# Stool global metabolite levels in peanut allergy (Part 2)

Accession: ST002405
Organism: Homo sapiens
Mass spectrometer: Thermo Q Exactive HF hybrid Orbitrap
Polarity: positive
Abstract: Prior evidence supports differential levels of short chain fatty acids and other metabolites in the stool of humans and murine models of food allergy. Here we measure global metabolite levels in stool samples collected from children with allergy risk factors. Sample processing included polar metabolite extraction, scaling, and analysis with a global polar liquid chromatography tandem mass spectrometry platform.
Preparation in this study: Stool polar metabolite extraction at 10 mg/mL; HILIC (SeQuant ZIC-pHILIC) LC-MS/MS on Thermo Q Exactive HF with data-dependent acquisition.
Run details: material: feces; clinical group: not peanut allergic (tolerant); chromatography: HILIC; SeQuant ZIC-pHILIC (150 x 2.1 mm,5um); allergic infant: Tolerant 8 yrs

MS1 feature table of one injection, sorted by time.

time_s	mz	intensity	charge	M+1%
489	312.1458	2.4e5	-	-
489	441.2897	2.2e5	-	-
489	231.1331	2.1e5	-	-
489	231.1350	2.1e5	-	-
489	243.0962	2.0e5	-	-
489	243.0986	2.0e5	-	-
489	197.1012	1.3e5	-	-
489	96.2200	1.1e5	-	-
489	70.6924	1.1e5	-	-
490	434.2730	4.2e5	-	-
490	280.1380	4.0e5	-	-
490	174.1236	3.3e5	-	-
490	148.0610	2.7e5	-	-
490	158.0684	2.7e5	-	-
490	294.1195	1.8e5	-	-
490	260.1021	1.8e5	-	-
490	160.1204	1.4e5	-	-
490	247.1669	1.3e5	-	-
490	240.1074	1.3e5	-	-
490	166.1077	1.3e5	-	-
492	268.1615	3.4e5	-	-
492	420.2616	2.9e5	1	20
492	302.1943	2.7e5	-	-
492	118.3912	2.1e5	-	-
492	320.2062	1.7e5	-	-
492	307.1387	1.7e5	-	-
492	390.2467	1.6e5	-	-
492	296.1431	1.6e5	-	-
492	441.2950	1.6e5	-	-
492	366.1648	1.5e5	-	-
492	234.0862	1.4e5	-	-
492	182.1028	1.3e5	-	-
492	225.1235	1.3e5	-	-
492	235.1644	1.3e5	-	-
492	199.1086	1.3e5	-	-
493	284.1842	5.6e5	1	9
493	304.1573	5.4e5	-	-
493	420.2571	3.7e5	1	16
493	89.0797	3.6e5	-	-
493	392.3141	3.4e5	-	-
493	204.1238	3.2e5	-	-
493	183.0840	3.1e5	-	-
493	203.1387	2.9e5	-	-
493	189.1229	2.5e5	-	-
493	123.0410	1.9e5	-	-
493	100.0762	1.8e5	-	-
493	298.1507	1.8e5	-	-
493	452.2337	1.7e5	-	-
493	74.0972	1.7e5	-	-
493	186.1127	1.6e5	-	-
493	330.1534	1.5e5	-	-
493	118.1046	1.4e5	-	-
493	312.1427	1.4e5	-	-
493	197.1027	1.3e5	-	-
493	107.8723	1.3e5	-	-
493	121.7781	1.3e5	-	-
493	118.1228	1.2e5	-	-
495	174.1243	6.8e5	-	-
495	249.1474	5.7e5	-	-
495	138.0490	4.2e5	-	-
495	155.0692	3.9e5	-	-
495	118.1328	3.7e5	-	-
495	463.2634	3.1e5	-	-
495	178.0713	2.8e5	-	-
495	118.0398	2.5e5	-	-
495	117.7833	2.5e5	-	-
495	175.1487	2.4e5	-	-
495	117.8060	2.1e5	-	-
495	191.0485	2.0e5	-	-
495	118.3683	1.9e5	-	-
495	114.0554	1.7e5	-	-
495	234.0885	1.7e5	-	-
495	146.9806	1.7e5	-	-
495	300.1457	1.5e5	-	-
495	205.1593	1.5e5	-	-
495	118.1367	1.4e5	-	-
495	180.1240	1.4e5	-	-
495	204.0334	1.1e5	-	-
496	284.1866	6.1e5	1	8
496	325.1637	5.6e5	-	-
496	325.1608	5.5e5	-	-
496	205.0966	5.0e5	-	-
496	202.1078	4.9e5	-	-
496	249.1497	4.8e5	-	-
496	228.0982	3.2e5	-	-
496	392.3184	3.1e5	-	-
496	302.1978	2.9e5	-	-
496	286.1716	2.6e5	-	-
496	104.0534	2.4e5	-	-
496	160.0607	2.3e5	-	-
496	212.1392	2.3e5	-	-
496	235.1665	2.3e5	-	-
496	183.0743	2.3e5	-	-
496	255.1463	2.2e5	-	-
496	217.1542	2.1e5	-	-
496	214.1194	2.1e5	-	-
496	188.0708	2.0e5	-	-
496	163.1122	1.9e5	-	-
496	109.0638	1.9e5	-	-
496	201.0878	1.8e5	-	-
496	181.0538	1.7e5	-	-
496	224.1284	1.6e5	-	-
496	152.0708	1.6e5	-	-
496	242.1137	1.5e5	-	-
496	140.0345	1.4e5	-	-
496	322.1510	1.2e5	-	-
496	262.0913	1.1e5	-	-
496	378.1766	1.0e5	-	-
498	297.1433	6.2e5	1	34
498	161.1004	4.0e5	-	-
498	213.0860	2.9e5	-	-
498	255.1442	2.4e5	-	-
498	164.0672	1.9e5	-	-
498	300.1427	1.7e5	-	-
498	229.1175	1.6e5	-	-
498	163.1116	1.5e5	-	-
498	359.2384	1.3e5	-	-
498	70.0659	1.3e5	-	-
498	251.1016	1.2e5	-	-
498	210.0796	1.2e5	-	-
498	331.0983	1.2e5	-	-
498	275.1601	1.2e5	-	-
498	301.1388	1.1e5	-	-
498	244.1308	1.1e5	-	-
498	219.0848	1.0e5	-	-
498	189.0761	1.0e5	-	-
499	212.1403	2.0e5	-	-
499	244.1282	1.8e5	-	-
499	269.0579	1.8e5	-	-
499	188.0715	1.4e5	-	-
499	184.0976	1.2e5	-	-
499	119.1138	1.1e5	-	-
499	88.0916	1.0e5	-	-
500	144.1024	6.8e5	-	-
500	205.0979	6.5e5	-	-
500	297.1458	6.3e5	1	33
500	120.0921	5.7e5	-	-
500	234.1326	4.6e5	-	-
500	196.0611	2.9e5	-	-
500	268.1279	2.4e5	-	-
500	272.1229	1.7e5	-	-
500	399.1746	1.6e5	-	-
500	113.0002	1.6e5	-	-
500	197.0928	1.6e5	-	-
500	231.0987	1.4e5	-	-
500	229.1197	1.2e5	-	-
500	163.0715	1.1e5	-	-
500	159.0657	1.1e5	-	-
500	299.1597	1.1e5	-	-
500	90.0555	1.0e5	-	-
500	255.1072	1.0e5	-	-
502	213.1230	3.0e5	-	-
502	248.1142	2.9e5	-	-
502	191.0491	2.4e5	-	-
502	399.1787	1.7e5	-	-
502	255.0965	1.7e5	-	-
502	217.1559	1.5e5	-	-
502	278.0913	1.5e5	-	-
502	272.1256	1.5e5	-	-
502	113.0006	1.4e5	-	-
502	172.0972	1.3e5	-	-
502	129.1027	1.3e5	-	-
502	238.0810	1.3e5	-	-
502	241.1197	1.2e5	-	-
502	236.1845	1.2e5	-	-
502	331.1020	1.2e5	-	-
502	278.1503	1.2e5	-	-
502	326.1464	1.1e5	-	-
502	350.1440	1.1e5	-	-
502	199.0799	1.0e5	-	-
503	146.0817	5.0e5	-	-
503	234.1346	4.2e5	-	-
503	247.1278	2.9e5	-	-
503	240.1453	2.6e5	-	-
503	275.0724	2.3e5	-	-
503	116.0711	2.2e5	-	-
503	300.3439	2.0e5	-	-
503	292.1404	1.9e5	-	-
503	100.0765	1.9e5	-	-
503	238.0835	1.7e5	-	-
503	382.1690	1.5e5	-	-
503	259.1278	1.4e5	-	-
503	275.1615	1.2e5	-	-
503	282.1098	1.1e5	-	-
503	330.1570	1.1e5	-	-
505	220.1186	3.8e5	-	-
505	289.1386	2.9e5	-	-
505	289.1408	2.8e5	-	-
505	240.1433	2.2e5	-	-
505	231.0968	1.4e5	-	-
505	204.1423	1.4e5	-	-
505	207.1011	1.2e5	-	-
505	229.0814	1.1e5	-	-
505	264.1456	1.1e5	-	-
505	251.1033	1.1e5	-	-
505	177.0957	1.0e5	-	-
506	138.0555	4.5e5	-	-
506	247.1299	3.9e5	-	-
506	280.1405	3.6e5	-	-
506	157.0613	3.3e5	-	-
506	213.0979	2.4e5	-	-
506	157.0977	2.1e5	-	-
506	255.0988	1.7e5	-	-
506	145.0500	1.3e5	-	-
506	215.1021	1.3e5	-	-
506	295.1275	1.2e5	-	-
506	227.1402	1.2e5	-	-
506	322.1747	1.1e5	-	-
508	178.0716	4.7e5	-	-
508	213.1240	4.1e5	-	-
508	189.0876	4.1e5	-	-
508	270.1195	3.7e5	-	-
508	160.0610	2.7e5	-	-
508	274.1274	2.5e5	-	-
508	261.1519	2.0e5	-	-
508	214.0915	2.0e5	-	-
508	254.1149	1.9e5	-	-
508	284.0758	1.7e5	-	-
508	97.0291	1.7e5	-	-
508	219.1337	1.6e5	-	-
508	127.0395	1.4e5	-	-
508	226.0701	1.3e5	-	-
508	229.0832	1.2e5	-	-
508	226.0722	1.2e5	-	-
508	246.0962	1.1e5	-	-
508	291.1563	1.1e5	-	-
508	282.1075	1.0e5	-	-
509	265.1053	5.1e5	-	-
509	274.1299	3.6e5	-	-
509	245.1862	2.1e5	-	-
509	171.1501	1.1e5	-	-
509	257.1201	1.1e5	-	-
510	178.1078	5.3e5	-	-
510	198.0226	4.2e5	-	-
510	158.0817	3.3e5	-	-
510	165.0915	3.2e5	-	-
510	284.0726	1.8e5	-	-
510	313.1412	1.6e5	-	-
510	146.9809	1.5e5	-	-
510	284.1355	1.1e5	-	-
512	213.0989	2.9e5	-	-
512	254.1127	1.5e5	-	-
512	224.1287	1.4e5	-	-
512	296.1356	1.3e5	-	-
513	185.0426	1.8e5	-	-
513	237.0550	1.2e5	-	-
515	150.1131	4.1e5	-	-
515	186.1132	3.4e5	-	-
515	219.1350	2.0e5	-	-
515	245.1875	1.6e5	-	-
515	241.1540	1.2e5	-	-
516	144.9826	4.8e5	-	-
516	172.0722	3.6e5	-	-
516	232.1190	3.4e5	-	-
516	176.1285	3.0e5	-	-
516	139.0184	2.4e5	-	-
516	239.1403	2.0e5	-	-
516	186.0880	1.8e5	-	-
516	313.1377	1.7e5	-	-
516	200.1287	1.7e5	-	-
516	269.0608	1.7e5	-	-
516	163.0606	1.6e5	-	-
516	228.1349	1.6e5	-	-
516	244.0942	1.4e5	-	-
516	224.1283	1.3e5	-	-
516	303.1685	1.2e5	-	-
516	212.0651	1.2e5	-	-
516	306.1544	1.0e5	-	-
517	156.0773	5.2e5	-	-
517	274.0909	2.7e5	-	-
517	307.1516	2.6e5	-	-
517	214.0911	1.6e5	-	-
517	200.1764	1.2e5	-	-
517	185.0431	1.1e5	-	-
519	228.0861	3.9e5	-	-
519	274.0935	3.4e5	-	-
519	287.0714	1.9e5	-	-
519	188.1383	1.3e5	-	-
519	241.1559	1.1e5	-	-
519	303.1647	1.1e5	-	-
519	261.1224	1.1e5	-	-
519	144.0661	1.0e5	-	-
519	270.1436	9.9e4	-	-
520	200.1034	5.2e5	-	-
520	206.1387	3.8e5	-	-
520	307.1484	2.3e5	-	-
520	226.1085	2.3e5	-	-
520	239.1382	2.1e5	-	-
522	128.0711	5.8e5	-	-
522	272.1351	3.3e5	-	-
522	287.0682	1.8e5	-	-
522	262.1858	1.8e5	-	-
522	171.1496	1.4e5	-	-
522	276.1429	1.2e5	-	-
522	228.1355	1.1e5	-	-
522	215.1393	1.0e5	-	-
522	263.1124	1.0e5	-	-
522	171.1022	1.0e5	-	-
523	182.0679	3.8e5	-	-
523	184.1086	2.9e5	-	-
523	257.1315	2.4e5	-	-
523	123.0407	2.3e5	-	-
523	198.0879	1.7e5	-	-
523	216.1234	1.7e5	-	-
523	145.0614	1.3e5	-	-
523	279.1039	1.3e5	-	-
523	274.1480	1.1e5	-	-
523	294.1534	1.1e5	-	-
523	339.1570	1.0e5	-	-
523	246.0985	1.0e5	-	-
524	175.0718	3.7e5	-	-
524	164.0673	2.7e5	-	-
524	81.0454	2.7e5	-	-
524	142.0869	1.3e5	-	-
524	122.0716	1.2e5	-	-
524	195.0382	1.0e5	-	-
526	258.1823	6.2e5	1	12
526	329.0827	3.2e5	-	-
526	176.0493	1.9e5	-	-
526	283.1274	1.8e5	-	-
526	275.1223	1.8e5	-	-
527	222.0980	3.7e5	-	-
527	241.1060	3.6e5	1	21
527	210.0766	2.9e5	-	-
527	266.1148	2.3e5	-	-
527	195.1134	2.1e5	-	-
527	176.1338	2.1e5	-	-
527	256.0810	1.6e5	-	-
527	152.0711	1.4e5	-	-
527	270.1460	1.3e5	-	-
527	192.1238	1.1e5	-	-
527	147.0769	1.0e5	-	-
527	212.0656	1.0e5	-	-
527	205.0830	1.0e5	-	-
527	242.1223	9.9e4	-	-
529	258.1346	6.2e5	1	17
529	258.1327	6.0e5	1	18
529	241.1080	5.2e5	1	14
529	270.0983	4.4e5	1	25
529	201.0874	3.8e5	-	-
529	329.0861	3.7e5	-	-
529	199.0691	3.0e5	-	-
529	472.2786	2.6e5	-	-
529	266.1123	2.5e5	-	-
529	283.1303	2.2e5	-	-
529	275.1252	2.0e5	-	-
529	131.0455	1.8e5	-	-
529	163.1333	1.8e5	-	-
529	274.1409	1.7e5	-	-
529	112.0762	1.7e5	-	-
529	214.0907	1.7e5	-	-
529	191.1106	1.7e5	-	-
529	117.0705	1.7e5	-	-
529	234.0783	1.7e5	-	-
529	160.1333	1.6e5	-	-
529	263.0903	1.6e5	-	-
529	327.1647	1.5e5	-	-
529	259.1302	1.4e5	-	-
529	247.0803	1.4e5	-	-
529	217.1196	1.3e5	-	-
529	195.0862	1.3e5	-	-
529	217.0682	1.3e5	-	-
529	100.0765	1.2e5	-	-
529	264.1092	1.0e5	-	-
529	285.0524	1.0e5	-	-
530	258.0984	3.5e5	-	-
530	173.0926	2.7e5	-	-
530	195.1133	1.7e5	-	-
530	176.0507	1.6e5	-	-
530	263.0876	1.0e5	-	-
532	237.0550	1.6e5	-	-
532	90.0555	1.6e5	-	-
532	185.0925	1.3e5	-	-
532	90.0920	1.3e5	-	-
532	86.0972	1.3e5	-	-
532	289.0906	1.2e5	-	-
532	256.0785	1.2e5	-	-
532	242.1397	1.2e5	-	-
532	274.2026	1.2e5	-	-
532	183.0771	9.9e4	-	-
534	276.1542	5.7e5	1	12
534	242.1013	3.6e5	-	-
534	213.0989	2.1e5	-	-
534	152.1286	1.8e5	-	-
534	160.1338	1.5e5	-	-
534	214.0716	1.5e5	-	-
534	252.0878	1.3e5	-	-
534	189.0877	1.1e5	-	-
534	217.0898	1.1e5	-	-
534	274.1383	1.1e5	-	-
534	242.1245	1.0e5	-	-
535	276.1563	6.2e5	1	11
535	258.0963	5.0e5	-	-
535	133.0611	4.2e5	-	-
535	216.0986	4.2e5	-	-
535	261.1457	3.2e5	-	-
535	306.1673	2.1e5	-	-
535	215.1017	2.0e5	-	-
535	195.0873	1.9e5	-	-
535	330.1139	1.8e5	-	-
